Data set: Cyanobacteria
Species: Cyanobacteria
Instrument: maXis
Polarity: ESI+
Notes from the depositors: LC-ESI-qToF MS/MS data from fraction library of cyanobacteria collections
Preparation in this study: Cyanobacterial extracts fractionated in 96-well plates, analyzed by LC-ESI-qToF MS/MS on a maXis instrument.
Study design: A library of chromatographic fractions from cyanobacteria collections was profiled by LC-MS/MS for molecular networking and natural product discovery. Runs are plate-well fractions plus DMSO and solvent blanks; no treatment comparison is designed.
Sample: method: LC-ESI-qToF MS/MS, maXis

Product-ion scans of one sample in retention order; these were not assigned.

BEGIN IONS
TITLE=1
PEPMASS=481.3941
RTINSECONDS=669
479.247 63
478.537 64
446.279 66
441.298 66
439.166 73
413.129 66
390.113 88
385.239 66
371.157 66
335.703 71
293.132 73
226.945 63
202.788 63
174.938 100
129.109 86
114.034 98
111.047 68
END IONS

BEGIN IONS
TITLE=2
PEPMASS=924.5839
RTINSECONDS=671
923.013 38
922.007 100
859.789 5
677.975 5
647.272 6
646.276 11
645.266 26
614.239 12
613.241 32
566.003 4
539.225 12
538.230 26
537.226 68
498.915 6
494.563 6
226.951 8
158.963 6
146.988 4
END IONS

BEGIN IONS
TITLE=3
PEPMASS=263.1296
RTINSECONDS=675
263.126 100
261.173 7
261.131 40
245.872 10
231.873 7
229.847 15
223.969 9
217.078 7
195.093 9
160.071 7
148.040 11
138.104 11
131.089 8
90.047 8
END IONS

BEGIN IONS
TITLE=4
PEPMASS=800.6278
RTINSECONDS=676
798.533 8
797.582 8
797.531 12
574.721 7
505.426 7
498.894 11
432.925 9
430.911 14
333.211 7
329.250 8
265.964 8
227.026 7
226.950 21
195.001 8
186.087 7
184.104 9
184.073 100
158.965 22
END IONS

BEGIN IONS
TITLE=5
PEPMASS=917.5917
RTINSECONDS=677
917.590 9
915.549 9
789.983 10
645.270 50
639.269 12
613.244 35
581.208 11
579.264 8
569.276 9
553.274 8
552.263 13
551.262 11
537.226 100
430.919 8
255.978 9
226.950 16
223.098 8
158.963 9
END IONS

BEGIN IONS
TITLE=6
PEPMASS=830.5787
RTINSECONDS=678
827.552 40
774.514 40
773.511 23
556.755 19
498.895 22
478.248 30
477.242 86
455.252 32
430.922 32
429.071 23
412.867 23
362.942 32
341.246 26
252.876 28
226.982 20
226.952 100
181.994 71
158.959 19
END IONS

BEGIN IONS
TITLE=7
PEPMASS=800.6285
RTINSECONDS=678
800.618 67
798.715 20
798.544 12
797.687 11
797.548 17
557.535 13
466.889 10
430.913 17
362.923 19
353.830 13
294.948 12
253.871 10
226.951 49
195.000 18
184.073 100
158.962 17
153.087 13
125.000 11
END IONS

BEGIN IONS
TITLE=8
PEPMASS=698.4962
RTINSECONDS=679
698.487 100
696.636 4
696.559 3
696.481 7
696.428 4
695.121 4
662.374 4
634.888 4
630.475 3
629.468 5
566.887 4
547.669 4
479.686 3
430.913 14
362.930 4
256.149 3
226.953 27
158.967 9
END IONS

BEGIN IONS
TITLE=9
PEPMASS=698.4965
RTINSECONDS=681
696.489 22
695.994 40
670.403 23
669.460 24
634.871 39
632.457 25
629.453 23
566.892 77
498.908 37
430.911 92
362.920 37
335.216 26
334.961 24
311.296 22
301.221 23
226.951 100
184.890 22
158.966 35
END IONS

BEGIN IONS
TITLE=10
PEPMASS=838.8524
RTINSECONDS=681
835.645 18
770.848 15
702.850 29
698.976 11
634.874 12
566.889 19
503.156 9
502.951 9
498.900 10
430.910 11
362.929 17
295.108 9
292.960 9
292.196 9
227.975 10
226.952 100
158.964 33
155.110 11
END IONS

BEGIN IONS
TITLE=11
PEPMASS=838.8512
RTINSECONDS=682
832.575 9
770.845 14
736.668 9
735.777 10
719.828 10
702.858 37
585.447 11
567.901 14
566.886 39
517.451 10
498.914 18
470.404 11
430.912 35
362.926 29
275.119 9
226.952 100
158.964 31
90.978 9
END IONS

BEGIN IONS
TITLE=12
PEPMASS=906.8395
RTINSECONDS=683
906.842 13
903.579 26
902.584 22
770.848 24
702.868 13
634.875 25
623.299 25
592.263 18
591.267 18
565.274 15
564.270 19
563.267 13
532.247 15
531.237 23
456.835 16
430.913 15
362.924 18
226.952 100
END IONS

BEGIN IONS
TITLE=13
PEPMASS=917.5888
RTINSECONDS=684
915.786 5
867.727 6
789.987 6
678.005 5
645.267 49
639.278 9
622.284 5
613.243 46
581.214 10
579.260 14
551.262 8
538.227 7
537.225 100
510.796 5
488.868 5
469.332 5
323.250 5
226.952 10
END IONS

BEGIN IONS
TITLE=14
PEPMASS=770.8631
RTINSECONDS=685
768.692 10
702.847 11
634.876 37
617.547 24
566.891 28
507.244 10
498.900 22
430.919 22
430.858 9
362.926 19
329.126 10
320.868 9
255.770 10
243.938 9
226.952 100
195.000 14
151.148 9
103.925 10
END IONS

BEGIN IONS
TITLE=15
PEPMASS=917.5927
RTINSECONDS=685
789.973 7
645.270 61
640.287 7
639.280 16
614.252 18
613.240 60
581.214 8
579.263 13
569.260 8
566.243 7
565.243 7
555.246 7
551.267 9
538.228 10
537.227 100
530.849 7
430.905 8
226.949 25
END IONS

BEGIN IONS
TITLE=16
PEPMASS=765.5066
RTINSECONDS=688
761.881 14
568.297 44
567.294 66
566.890 14
523.619 14
511.245 12
498.898 27
495.300 14
362.928 20
354.691 13
320.861 19
255.302 12
226.952 100
205.193 12
181.993 12
158.964 21
147.080 15
68.887 18
END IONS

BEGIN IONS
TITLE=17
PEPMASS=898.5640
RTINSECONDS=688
898.556 10
869.555 12
832.580 8
831.568 11
624.292 14
623.281 66
622.274 18
592.262 40
591.258 100
564.270 37
563.262 40
560.232 10
559.232 26
532.239 8
531.241 22
362.926 10
226.951 22
181.997 11
END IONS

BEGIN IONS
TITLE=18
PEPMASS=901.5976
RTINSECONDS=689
898.555 14
831.564 9
830.565 23
773.507 11
624.288 23
623.285 46
622.276 24
593.270 12
592.265 39
591.259 100
590.249 10
564.265 24
563.266 52
560.233 12
559.234 22
532.243 9
531.240 29
226.951 27
END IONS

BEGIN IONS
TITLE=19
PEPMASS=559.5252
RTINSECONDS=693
559.517 100
557.257 7
555.839 8
491.454 6
420.897 6
419.219 6
354.889 6
354.837 6
352.917 7
284.260 8
282.910 6
282.318 7
226.951 30
218.914 8
217.930 6
190.905 7
158.963 6
135.048 6
END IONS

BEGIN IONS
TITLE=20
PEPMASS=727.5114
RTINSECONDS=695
687.441 20
686.437 50
685.435 100
END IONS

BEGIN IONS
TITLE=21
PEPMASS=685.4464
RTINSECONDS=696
685.615 1
685.435 100
685.109 1
684.438 1
END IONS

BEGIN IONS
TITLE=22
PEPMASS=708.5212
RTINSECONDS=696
708.512 88
706.812 11
706.482 10
665.458 16
664.452 29
663.455 57
609.398 10
607.392 11
553.334 12
552.332 21
551.323 55
496.268 42
495.264 100
440.213 12
439.202 30
404.924 13
362.923 14
226.953 18
END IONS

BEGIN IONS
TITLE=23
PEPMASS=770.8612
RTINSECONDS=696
768.555 10
721.558 10
634.873 21
631.494 9
618.560 14
617.541 11
566.891 35
498.897 25
430.994 9
430.917 22
362.927 35
311.924 14
304.188 10
226.953 100
158.963 39
108.081 23
104.966 9
85.966 12
END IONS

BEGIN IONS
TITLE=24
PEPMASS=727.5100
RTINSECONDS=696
687.441 11
686.438 51
685.436 100
END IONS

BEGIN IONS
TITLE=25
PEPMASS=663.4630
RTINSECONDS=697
661.444 31
628.420 12
608.395 20
607.392 20
552.324 15
551.325 12
496.269 16
495.266 100
441.204 15
440.209 13
439.203 56
430.913 23
383.139 14
362.927 48
243.950 13
226.946 23
221.120 16
221.034 12
END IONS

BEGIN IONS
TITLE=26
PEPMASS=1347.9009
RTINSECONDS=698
1332.133 6
1331.058 6
1052.916 7
804.597 6
688.447 6
687.438 23
686.799 7
686.435 37
685.433 100
682.498 6
618.082 6
597.065 6
498.909 6
419.455 6
343.880 9
235.814 7
226.949 11
200.953 6
END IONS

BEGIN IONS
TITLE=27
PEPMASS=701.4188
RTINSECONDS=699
699.740 17
699.486 33
698.983 49
698.486 80
687.435 14
685.427 14
665.948 12
566.885 34
498.901 25
452.337 13
447.917 11
431.908 12
430.915 76
363.926 12
362.928 37
294.940 12
226.950 100
158.965 21
END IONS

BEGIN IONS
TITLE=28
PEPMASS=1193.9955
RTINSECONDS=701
1090.188 7
1059.811 11
1014.739 7
822.607 7
698.335 7
688.432 9
687.441 7
686.439 44
685.436 100
632.527 7
557.018 7
488.877 7
484.750 8
482.208 6
362.923 8
329.242 6
226.954 26
158.962 9
END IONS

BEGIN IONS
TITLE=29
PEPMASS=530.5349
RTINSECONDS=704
528.534 19
527.528 16
527.444 15
527.342 28
511.411 18
500.401 14
498.893 22
496.336 22
422.885 15
405.220 17
396.217 15
363.185 15
362.932 15
294.944 20
227.960 15
226.951 100
200.950 14
158.964 37
END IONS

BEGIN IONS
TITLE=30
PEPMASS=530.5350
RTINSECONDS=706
528.421 19
518.057 20
495.835 27
430.911 20
428.230 27
404.155 22
362.922 23
324.902 22
303.234 26
287.150 24
268.290 25
258.927 30
226.952 100
158.964 23
END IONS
